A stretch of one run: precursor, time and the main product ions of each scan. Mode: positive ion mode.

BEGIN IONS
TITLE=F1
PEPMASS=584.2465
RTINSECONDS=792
211.0834 3
227.1110 6
253.1309 2
269.0984 2
271.1351 4
286.1236 17
287.1264 7
297.1150 7
298.1169 3
299.1314 100
300.1331 21
301.1427 4
584.2458 4
END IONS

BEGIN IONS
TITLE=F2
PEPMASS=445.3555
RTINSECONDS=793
109.0996 4
137.0927 5
149.0910 10
163.1078 6
164.0784 9
165.0868 100
166.0897 12
175.1070 3
177.0867 8
187.1063 3
189.0861 4
189.1239 5
191.1009 9
201.1224 3
203.1019 8
203.1379 4
205.1163 10
216.1058 4
219.1324 5
231.1300 3
427.3411 4
428.3526 12
END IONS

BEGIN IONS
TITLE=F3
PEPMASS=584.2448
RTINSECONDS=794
133.0970 2
165.0858 2
171.1126 2
185.1246 3
209.1251 3
211.0763 2
227.1134 3
240.1174 2
269.0971 3
271.1014 3
271.1367 3
284.1053 3
286.1216 21
287.1240 6
288.1356 2
297.1131 6
298.1236 2
299.1303 100
300.1336 24
301.1433 4
511.2220 3
584.2441 6
END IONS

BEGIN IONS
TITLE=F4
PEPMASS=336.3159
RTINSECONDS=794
98.0592 24
106.9952 10
107.0836 21
111.0776 12
126.0867 22
140.1037 12
148.0881 11
150.1318 11
154.1279 13
156.1339 11
167.0291 10
171.1491 11
179.1828 17
192.8714 11
199.0764 10
201.0895 10
247.7559 12
263.2270 14
277.9922 10
280.2543 30
321.3256 12
336.3154 100
END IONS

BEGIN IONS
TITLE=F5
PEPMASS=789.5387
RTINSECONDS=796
149.0568 2
168.0965 2
183.0746 2
216.1710 2
235.2399 2
295.2085 2
348.7186 2
357.1841 2
357.2636 4
358.2606 2
358.2899 2
359.2673 4
365.1851 2
397.2517 6
398.2621 3
415.2654 8
416.2607 3
497.3521 2
504.2736 2
742.8231 2
787.5792 3
789.5370 100
END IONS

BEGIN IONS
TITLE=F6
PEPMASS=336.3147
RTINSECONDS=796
97.0694 11
107.0800 12
117.9598 11
124.1196 10
128.0993 15
133.0976 11
149.1224 11
150.1296 12
152.0959 11
153.0928 11
158.0686 12
189.1468 13
196.8525 10
215.1348 12
251.0953 14
271.2292 11
280.2538 13
293.1935 11
296.1484 11
299.2866 13
308.9121 11
336.3145 100
END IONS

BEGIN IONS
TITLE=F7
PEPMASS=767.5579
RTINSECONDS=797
149.1277 4
163.1441 4
175.1411 3
195.1297 7
221.1468 9
229.1871 5
243.1986 3
247.1621 6
249.1792 3
261.1800 4
263.1929 3
275.1973 4
321.2466 3
322.2560 3
339.2572 11
340.2617 4
355.2517 3
356.2545 3
357.2665 100
358.2709 25
359.2738 6
375.2790 3
END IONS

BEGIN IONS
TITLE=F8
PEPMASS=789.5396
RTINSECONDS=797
121.0979 3
130.9771 3
182.0516 3
189.1105 4
193.0810 3
223.0907 3
266.1468 3
277.0845 3
285.8144 3
355.0053 3
357.2713 4
391.2675 3
397.2668 6
397.7542 3
415.2751 8
416.2696 6
494.3518 3
575.4998 3
577.2750 3
610.5362 4
787.5377 6
789.5377 100
END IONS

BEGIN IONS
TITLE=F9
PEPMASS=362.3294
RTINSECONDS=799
67.9385 7
90.9135 7
107.0812 8
109.0989 6
110.0575 11
112.0733 6
133.0979 9
142.1665 7
154.1181 10
161.0869 7
166.1170 10
171.1956 7
194.1418 6
196.1673 7
213.0730 7
225.1947 7
236.1923 7
262.1409 7
299.1961 8
306.2717 7
360.3269 12
362.3287 100
END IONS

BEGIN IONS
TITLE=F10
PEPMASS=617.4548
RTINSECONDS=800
104.8654 11
121.0585 12
131.0817 13
138.0539 13
149.1225 11
167.0674 13
190.0903 15
209.1136 18
215.1703 13
220.9523 13
243.0382 11
329.2280 11
335.2122 16
337.2218 21
339.2398 30
340.2371 21
371.2255 15
505.3371 13
557.3392 12
613.4078 12
615.4435 64
617.4512 100
END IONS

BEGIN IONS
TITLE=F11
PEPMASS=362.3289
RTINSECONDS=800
109.1013 12
110.0919 10
112.1104 10
137.0932 8
138.1355 11
140.1054 8
142.1214 9
149.0191 11
166.1153 14
168.1318 20
179.1344 8
208.1171 9
214.9919 10
237.1552 9
266.0167 9
290.2521 11
306.2035 9
308.2207 14
318.0444 10
319.2757 10
320.1820 10
362.3298 100
END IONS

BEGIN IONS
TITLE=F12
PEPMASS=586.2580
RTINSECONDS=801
105.0657 9
119.0837 9
145.0957 17
160.0821 20
173.1274 8
175.1449 12
183.1110 13
184.1159 9
200.1430 8
211.0761 13
221.1439 9
286.1232 30
287.1281 9
288.1361 29
289.1377 9
299.1280 100
300.1331 34
301.1444 63
302.1487 10
314.1429 9
504.3390 8
584.2487 10
END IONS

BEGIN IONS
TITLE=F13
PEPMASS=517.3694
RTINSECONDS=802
105.0628 8
137.0535 6
157.1004 6
160.0746 7
165.0871 7
184.8863 6
200.9705 9
203.1405 7
207.1718 6
212.2320 6
235.0294 6
251.0259 8
275.1616 7
280.2428 7
306.6905 8
331.2593 6
345.0681 6
473.3329 7
499.2909 7
514.3169 6
515.3494 7
517.3708 100
END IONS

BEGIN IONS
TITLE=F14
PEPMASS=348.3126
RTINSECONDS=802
91.0523 14
108.0480 11
112.0770 10
121.1042 10
137.0908 11
176.1434 11
191.0202 10
194.1039 13
195.1216 13
201.1537 13
206.8658 10
213.1570 11
229.1847 12
232.1646 11
232.9709 10
244.1266 10
269.1741 11
269.2260 10
275.0957 12
285.1758 10
287.2252 13
348.3142 100
END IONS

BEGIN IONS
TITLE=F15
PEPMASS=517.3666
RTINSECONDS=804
137.0165 13
147.0881 8
162.9794 9
165.1103 8
177.1078 9
179.1319 9
184.9838 7
201.0131 7
206.9033 8
233.1503 9
239.0202 7
264.2627 9
297.9781 7
355.1812 7
387.9638 9
402.9760 11
431.3419 8
441.0895 8
453.3001 7
515.2661 11
515.3489 16
517.3694 100
END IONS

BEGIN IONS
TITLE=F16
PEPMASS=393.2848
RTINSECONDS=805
109.0982 4
113.0574 3
121.0266 4
123.1097 4
138.9825 4
149.0188 100
150.0214 16
151.0231 7
167.0311 3
168.0300 4
169.0215 3
171.1123 3
189.1104 3
193.1858 3
213.0470 3
303.2251 3
348.3126 5
349.1409 3
349.2178 4
379.2123 3
391.2948 4
393.2837 12
END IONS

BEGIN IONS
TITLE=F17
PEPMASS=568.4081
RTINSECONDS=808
107.0832 31
119.0823 29
131.0805 27
133.0968 48
145.0970 100
147.1124 37
157.0963 52
159.1114 49
169.0959 27
170.1022 28
171.1118 59
173.1262 51
175.1422 40
183.1098 33
185.1261 32
197.1258 43
198.1339 26
199.1394 33
209.1253 52
211.1402 34
223.1396 30
338.2478 33
END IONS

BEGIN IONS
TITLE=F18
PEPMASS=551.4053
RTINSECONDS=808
105.0673 61
107.0847 91
109.0972 50
119.0819 81
121.0959 94
133.0979 80
135.1117 100
145.0966 99
146.1001 47
157.0975 50
159.1115 79
169.0973 61
171.1120 61
175.1421 79
182.1002 46
185.1269 75
197.1241 53
199.1352 51
201.1557 78
209.1253 73
211.1443 65
223.1417 48
END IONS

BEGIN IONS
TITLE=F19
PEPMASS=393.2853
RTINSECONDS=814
107.9594 9
116.9659 9
133.0967 13
139.0061 10
143.9949 9
149.0183 100
149.1299 8
156.9853 10
174.9858 11
175.1427 9
184.9768 15
185.0015 11
187.0198 9
192.0439 9
210.0835 8
257.0585 10
261.0854 10
301.2125 11
313.1015 8
348.3142 9
360.9777 8
391.2979 11
END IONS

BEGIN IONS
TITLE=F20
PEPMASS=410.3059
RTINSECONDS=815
104.9612 11
107.0840 16
132.0919 11
136.0829 11
150.0621 15
151.0716 100
152.0717 13
161.1324 12
164.0853 10
165.0813 23
189.0066 11
189.0861 25
191.0998 25
203.1033 11
205.1139 15
206.1266 17
217.1868 14
228.1082 10
263.0430 10
301.1322 10
367.3253 13
408.4014 15
END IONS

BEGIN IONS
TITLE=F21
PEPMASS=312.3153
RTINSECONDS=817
50.9703 8
96.0598 9
107.9657 7
116.1043 11
116.9712 7
128.9988 7
130.1226 10
130.1641 11
133.0692 6
143.9592 7
160.0468 9
191.0756 9
199.0959 8
201.1232 9
203.1382 8
213.0732 7
245.1470 6
249.1186 8
259.1279 7
270.1375 9
310.3048 8
312.3156 100
END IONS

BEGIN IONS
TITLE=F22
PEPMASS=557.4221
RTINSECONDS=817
101.0658 6
142.9369 6
165.0872 7
206.1066 6
235.1702 8
245.0285 7
246.9960 6
270.2682 11
270.9450 6
272.0160 6
272.1996 7
301.2022 6
332.8430 8
364.1003 7
377.2915 6
421.2467 6
422.2346 6
464.3408 6
506.4195 6
528.2779 6
536.2434 6
557.4220 100
END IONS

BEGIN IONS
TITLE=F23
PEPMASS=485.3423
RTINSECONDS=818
101.0736 7
108.0813 6
123.0436 6
136.0666 9
137.0553 9
147.0737 6
150.9681 6
151.1440 6
172.1097 6
185.0163 6
185.1272 6
195.1363 6
197.8244 7
226.1202 8
243.1249 6
265.2104 7
311.1208 8
319.2157 6
371.2193 6
424.3508 6
483.3692 14
485.3438 100
END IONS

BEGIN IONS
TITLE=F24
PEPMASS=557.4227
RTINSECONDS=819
109.0941 4
144.9935 6
151.0707 4
181.1167 5
199.1041 5
204.0540 4
221.1355 4
231.1213 4
232.0348 4
234.9902 5
244.1301 4
249.8467 5
283.0654 4
284.2884 4
317.0565 5
320.1326 4
326.1461 5
373.2672 4
377.1599 5
433.3258 4
555.3741 8
557.4169 100
END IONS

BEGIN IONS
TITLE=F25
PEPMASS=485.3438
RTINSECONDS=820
95.0824 8
97.0246 9
101.0737 8
137.0551 8
146.9581 9
149.1299 9
162.0825 8
201.0809 8
211.0729 8
217.0139 9
247.9372 8
270.9908 9
276.7903 8
290.8978 8
309.0385 11
346.1702 8
357.0008 9
437.3232 11
440.3517 8
483.3215 13
483.3716 16
485.3438 100
END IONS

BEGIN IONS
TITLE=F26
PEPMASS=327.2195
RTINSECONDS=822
101.0558 8
123.1320 7
137.1285 7
142.1359 8
166.9983 9
171.1111 8
180.1766 8
188.0871 9
196.8642 10
200.1464 8
230.8830 8
234.8900 8
238.8690 7
243.8769 15
245.8822 8
257.1321 9
261.8891 13
269.9155 7
284.2476 7
325.2060 21
325.3108 7
327.2189 100
END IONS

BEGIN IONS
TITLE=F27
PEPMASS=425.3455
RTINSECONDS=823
107.0856 6
116.9777 5
132.9867 4
135.1131 5
142.9756 4
155.0174 4
156.9751 4
158.9889 5
161.1274 5
163.1496 5
167.0288 4
169.0258 5
172.9854 4
174.9820 6
175.1191 4
194.1681 4
195.0693 6
203.0063 6
213.1543 5
351.0244 4
386.8413 5
425.3454 100
END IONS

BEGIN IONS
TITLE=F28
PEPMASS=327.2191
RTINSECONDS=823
102.0994 10
107.0862 9
126.9638 19
126.9906 9
133.0990 8
150.0245 8
185.0922 10
191.0179 9
210.8765 13
212.8846 9
220.8619 19
225.9292 10
228.8857 8
229.0200 9
233.8908 8
236.2352 8
261.8933 11
263.8915 9
284.2720 9
325.2006 14
325.3033 9
327.2210 100
END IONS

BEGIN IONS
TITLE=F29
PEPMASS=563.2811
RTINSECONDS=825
97.0950 7
101.0557 8
157.1206 9
198.9388 7
199.1435 8
254.1191 8
294.1273 7
298.9467 7
310.3105 7
323.0307 8
333.1802 7
349.2353 8
397.1995 7
430.4015 7
447.2011 9
461.2229 12
491.2632 9
535.2302 8
536.2405 8
552.7785 8
560.4204 8
563.2836 100
END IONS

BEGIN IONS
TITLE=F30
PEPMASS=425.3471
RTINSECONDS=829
95.0826 8
107.0841 8
109.0999 7
121.0976 15
123.1153 10
133.0953 7
135.1125 7
137.1283 7
149.0923 7
149.1245 6
164.0762 13
165.0862 100
166.0893 15
173.0916 9
177.1231 7
189.1228 6
191.0996 9
203.1010 17
205.1158 35
205.1479 7
423.2098 6
425.3478 59
END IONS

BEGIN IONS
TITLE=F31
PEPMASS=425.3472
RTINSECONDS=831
95.0838 16
123.1106 22
129.9762 10
142.9946 10
149.1270 11
159.1331 10
164.0772 19
165.0868 85
166.0877 26
175.0730 9
175.1451 10
178.0901 10
188.0932 9
190.0943 22
203.0998 16
203.1417 14
204.1199 11
205.1161 24
206.1205 15
217.1872 12
220.1382 11
425.3466 100
END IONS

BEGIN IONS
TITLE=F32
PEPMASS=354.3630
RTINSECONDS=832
88.0764 10
96.8565 6
102.0897 7
114.0874 5
116.1068 7
118.9837 6
123.1173 7
133.0994 11
143.0785 5
146.0467 5
150.0907 7
185.1441 7
205.1437 6
256.2600 6
284.2849 63
285.2913 11
300.7960 5
312.3209 6
317.1922 6
321.2051 5
336.2451 7
354.3649 100
END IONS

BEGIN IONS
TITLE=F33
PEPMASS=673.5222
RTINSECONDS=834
135.1148 11
141.1262 12
145.0913 12
149.1242 13
200.1414 11
211.1344 12
214.1555 13
227.1290 17
245.1474 25
247.1588 14
261.1800 14
265.2530 19
279.2937 10
283.2554 12
309.2486 85
337.2433 37
355.2543 100
356.2560 36
357.2671 23
358.2714 12
373.2693 16
601.4865 12
END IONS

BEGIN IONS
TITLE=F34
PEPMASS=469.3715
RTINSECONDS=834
113.9835 9
165.2133 11
169.0291 11
169.0678 14
187.1429 11
189.0567 10
191.1395 9
203.0343 10
207.0901 9
228.1224 9
243.2438 13
255.2145 10
257.2253 11
307.2113 10
325.3514 15
341.2563 9
383.8072 11
439.1817 13
466.2848 10
466.5400 11
467.5170 15
469.3730 100
END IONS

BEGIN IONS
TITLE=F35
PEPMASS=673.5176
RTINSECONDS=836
125.0969 17
135.1146 22
149.1292 24
165.1236 26
168.1488 18
177.1587 18
199.1458 17
201.1556 21
227.1724 18
241.1547 19
245.1433 17
281.2359 18
299.2509 27
309.2476 72
310.2449 36
318.0477 20
337.2408 41
346.0767 17
355.2513 100
356.2557 24
357.2617 26
373.2603 24
END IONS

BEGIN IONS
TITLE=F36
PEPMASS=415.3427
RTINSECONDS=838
111.0448 6
124.0824 8
135.0752 10
137.0531 7
147.0767 7
151.0706 100
152.0740 23
156.0895 6
162.0676 11
163.0751 9
165.0915 9
173.0920 11
176.9814 6
177.0841 55
187.1058 10
191.1034 24
196.0147 6
205.1147 23
219.1347 8
328.2180 7
349.3178 7
413.2670 8
END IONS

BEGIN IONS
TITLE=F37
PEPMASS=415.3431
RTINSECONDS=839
97.1033 5
131.0844 5
135.0797 7
139.0393 6
149.0904 8
150.9807 6
151.0716 100
152.0759 7
159.0797 6
163.1449 6
176.0743 8
177.0860 31
187.1019 6
189.1263 6
191.1004 39
205.1152 8
206.1184 6
232.0385 5
243.1909 6
249.0969 6
368.1401 6
397.2797 5
END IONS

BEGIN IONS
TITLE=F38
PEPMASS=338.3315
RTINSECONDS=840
97.1012 9
107.0818 9
109.1008 11
114.1235 9
117.0016 9
119.0488 9
121.0991 9
125.0653 9
126.0877 10
171.0714 10
186.1760 8
187.1047 9
187.1238 9
198.2140 8
231.1312 9
250.8761 10
254.8873 9
259.1190 8
278.2712 10
283.0397 9
336.3215 9
338.3309 100
END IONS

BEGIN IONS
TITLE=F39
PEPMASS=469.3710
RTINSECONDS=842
109.0988 9
147.1105 11
175.1434 12
178.1551 14
183.0245 12
185.0063 9
191.9951 11
195.0522 12
244.0567 10
316.1805 9
326.0686 9
327.2685 11
357.9905 11
365.1566 12
377.3171 10
382.3326 10
419.2962 12
438.3766 15
453.8907 11
466.5183 13
467.5285 10
469.3743 100
END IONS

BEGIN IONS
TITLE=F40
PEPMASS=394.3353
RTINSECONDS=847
106.0645 1
133.0829 1
134.0933 15
135.0971 2
184.9880 1
251.1557 1
322.2430 5
323.2504 6
324.2557 1
394.3356 100
END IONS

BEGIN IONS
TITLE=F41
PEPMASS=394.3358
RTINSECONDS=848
134.0937 18
135.0968 3
136.0995 1
252.1693 1
282.2125 1
283.2229 1
322.2422 6
323.2484 5
324.2566 2
336.2608 1
394.3357 100
END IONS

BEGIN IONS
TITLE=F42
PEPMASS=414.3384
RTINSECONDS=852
121.9554 7
122.0663 7
123.1193 8
147.0818 7
147.1421 9
150.0623 42
151.0707 100
152.0802 13
163.0755 7
176.0604 7
183.1835 9
191.1013 34
192.1046 9
198.1473 8
205.1128 11
211.1318 8
244.0988 8
253.1645 8
371.1221 7
372.2871 8
398.2126 7
414.3352 36
END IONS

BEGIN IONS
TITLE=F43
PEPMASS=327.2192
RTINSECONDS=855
47.9707 8
107.0774 8
114.0238 7
115.9639 10
116.9716 8
144.0885 7
192.8667 11
215.8834 7
217.8933 7
219.1016 8
220.8615 11
230.8609 11
232.8663 7
233.8924 9
238.8673 9
239.1012 7
239.8764 12
243.8800 9
244.8833 12
263.9118 7
325.2076 11
327.2212 100
END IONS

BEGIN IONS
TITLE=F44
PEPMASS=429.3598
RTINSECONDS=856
109.0982 7
135.0784 5
135.1140 5
137.0938 10
149.0928 13
162.0664 5
163.1069 20
165.0861 100
166.0886 14
173.1301 5
175.1049 9
177.0861 16
191.1015 12
192.1040 5
205.1161 14
215.1320 5
219.1327 9
233.1478 7
261.1715 5
275.1898 9
427.3044 5
429.3617 13
END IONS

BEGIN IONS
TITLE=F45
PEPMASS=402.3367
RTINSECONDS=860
48.9615 9
62.0404 9
108.0581 11
109.0597 17
121.0601 16
123.0442 8
131.0414 10
136.0477 44
137.0559 99
138.0636 70
148.0523 13
149.0545 9
149.0937 26
150.0641 27
162.0655 8
163.0684 18
164.0706 9
165.0775 9
176.0153 8
177.0863 100
178.0885 12
402.3349 53
END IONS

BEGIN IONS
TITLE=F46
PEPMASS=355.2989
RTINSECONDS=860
51.9987 11
63.0811 8
105.0634 12
121.1072 9
131.0346 11
133.0950 9
186.1125 15
187.1175 68
188.1184 9
199.1131 16
200.1213 14
201.1296 10
202.1401 9
213.1353 11
216.0759 9
236.0224 8
279.0978 10
284.2888 9
340.2777 16
341.2740 12
353.3436 16
355.3010 100
END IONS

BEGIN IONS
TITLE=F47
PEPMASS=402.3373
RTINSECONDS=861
95.0826 7
108.0544 8
109.0624 7
121.0638 7
123.1631 5
124.0404 5
136.0478 20
137.0565 100
138.0635 38
149.0551 6
149.0927 8
150.0601 8
157.1361 5
159.0799 7
163.0703 18
167.9865 6
177.0865 60
178.0890 11
191.1024 6
192.1114 5
358.1068 5
402.3334 37
END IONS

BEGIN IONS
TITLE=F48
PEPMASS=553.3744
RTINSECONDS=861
177.1112 8
207.1586 6
229.1741 6
233.2180 6
240.2181 6
249.1945 5
263.1901 11
286.2928 7
300.0587 5
309.3050 6
312.1641 10
313.0955 5
313.1715 100
314.1727 37
317.2737 6
375.0103 5
386.2484 5
424.3139 5
550.6113 6
551.2602 8
551.3611 7
553.3719 36
END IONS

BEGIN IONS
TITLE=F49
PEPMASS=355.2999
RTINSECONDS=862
70.9414 10
141.9800 10
145.0946 12
156.0590 13
163.0739 11
174.1089 13
186.1103 10
187.1163 22
188.0902 11
188.1238 11
189.1276 10
196.9399 11
199.1206 13
213.1309 16
214.1370 10
231.1433 11
235.1404 10
251.1300 10
269.1508 11
340.2704 30
340.3209 11
355.2988 100
END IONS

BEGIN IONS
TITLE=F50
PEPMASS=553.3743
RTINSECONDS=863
100.0753 8
124.0825 10
152.0402 7
175.1195 8
188.1120 10
190.9991 8
228.0650 10
263.1835 10
268.0870 8
312.1607 7
313.1722 100
314.1732 21
315.1684 20
340.2733 8
415.2719 8
425.1200 9
427.2661 7
433.2155 8
437.1136 8
452.2274 8
551.3474 25
553.3694 60
END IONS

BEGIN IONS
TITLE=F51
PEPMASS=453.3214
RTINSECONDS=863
70.0286 4
101.0700 6
121.1016 5
136.0717 4
143.0927 6
183.0673 4
187.0303 100
188.0338 15
188.0793 4
191.1035 6
224.0960 6
250.0895 6
261.2478 4
302.2387 4
317.2735 6
324.8956 4
329.1695 5
353.2409 6
409.3268 4
411.2634 5
436.1829 5
453.3182 14
END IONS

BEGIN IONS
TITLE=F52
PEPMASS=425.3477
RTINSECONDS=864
119.9025 10
121.0991 9
149.0927 14
149.1279 10
159.1131 14
163.1092 13
165.0859 100
173.1261 20
177.0894 17
187.1032 14
187.1481 11
188.9975 12
190.0958 10
191.1013 18
195.0559 10
203.1001 13
205.1194 29
215.1037 11
215.1357 12
219.1329 16
219.1750 9
303.2243 17
END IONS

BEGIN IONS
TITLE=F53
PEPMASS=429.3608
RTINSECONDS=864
109.0986 5
119.0835 4
135.0762 5
137.0913 8
149.0926 15
151.0713 8
163.1072 19
165.0866 100
166.0891 13
167.0659 11
173.0910 6
173.1266 5
175.1072 9
177.0868 18
177.1233 5
189.1248 6
191.1014 15
201.1224 6
205.1164 22
219.1321 11
247.1630 4
429.3599 10
END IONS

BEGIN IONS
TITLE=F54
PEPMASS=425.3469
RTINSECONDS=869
109.0987 16
131.0857 13
136.0798 14
137.0925 16
149.0909 23
159.1113 16
163.1019 26
164.0749 20
165.0856 100
176.0741 14
177.0874 18
177.1223 13
186.9973 15
187.1036 13
191.1026 19
205.1161 19
219.1317 23
221.2191 13
315.1776 13
316.1594 12
378.2817 14
425.3418 18
END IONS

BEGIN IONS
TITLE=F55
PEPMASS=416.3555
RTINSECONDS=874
107.0506 6
113.0668 4
122.0690 6
123.0756 15
135.0753 12
150.0644 20
151.0723 100
151.1109 5
152.0777 17
153.0514 4
153.0756 4
163.1101 5
164.0811 11
173.1007 7
177.0859 6
191.1033 29
192.1085 13
206.1679 4
224.8147 6
354.0161 4
355.1465 6
416.3534 25
END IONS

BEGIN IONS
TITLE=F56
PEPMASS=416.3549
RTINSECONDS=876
122.0708 3
123.0778 5
135.0772 4
138.0651 2
150.0637 22
151.0723 100
152.0775 15
164.0786 4
165.0856 3
177.0870 7
191.1017 24
192.1069 4
205.1163 4
416.3536 32
END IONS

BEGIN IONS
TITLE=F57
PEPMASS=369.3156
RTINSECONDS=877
72.0659 9
109.0947 10
128.0979 10
142.0723 12
159.9996 10
172.0923 9
174.1112 9
184.1606 10
186.1122 12
187.1181 58
188.1240 15
189.1196 9
203.1673 9
213.1294 15
225.1092 11
326.2374 10
326.3990 9
327.2188 12
328.2164 13
351.3238 9
354.3007 11
369.3176 100
END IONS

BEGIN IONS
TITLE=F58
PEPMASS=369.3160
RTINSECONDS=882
109.9414 5
110.0936 5
147.9485 5
158.9932 5
172.0909 5
174.1105 9
186.1114 16
187.1185 90
188.1238 9
189.1238 6
199.1206 9
200.1279 6
203.1789 5
213.1342 11
213.1613 5
214.1347 5
327.2241 17
328.2244 8
354.2892 9
355.3011 13
367.1781 6
369.3156 100
END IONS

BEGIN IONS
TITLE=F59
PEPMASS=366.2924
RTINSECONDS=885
109.1009 15
127.0047 10
133.0950 10
136.9335 11
138.0943 12
153.0716 11
154.0248 14
157.0990 17
174.1262 11
183.1777 13
187.1164 100
191.8025 11
196.9821 10
199.1192 11
217.0706 12
230.1535 15
269.1496 12
290.1131 13
304.0978 11
307.1001 12
318.2982 12
327.2296 45
END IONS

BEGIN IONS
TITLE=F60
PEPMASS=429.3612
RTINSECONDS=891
109.1001 5
119.0838 5
137.1301 5
149.0926 5
155.9204 5
163.1069 19
163.1404 5
164.0790 21
165.0876 100
166.0888 13
167.0968 5
175.1092 11
177.0852 9
191.1005 11
202.1970 5
205.1199 20
219.1304 15
233.1432 11
303.2278 6
367.3295 5
427.2858 5
429.3594 12
END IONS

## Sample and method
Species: Homo sapiens
Acquired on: maXis
Study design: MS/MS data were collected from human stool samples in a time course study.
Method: maXis instrument, MS/MS
Material: stool
Study: Human Stool Study from Human Stool
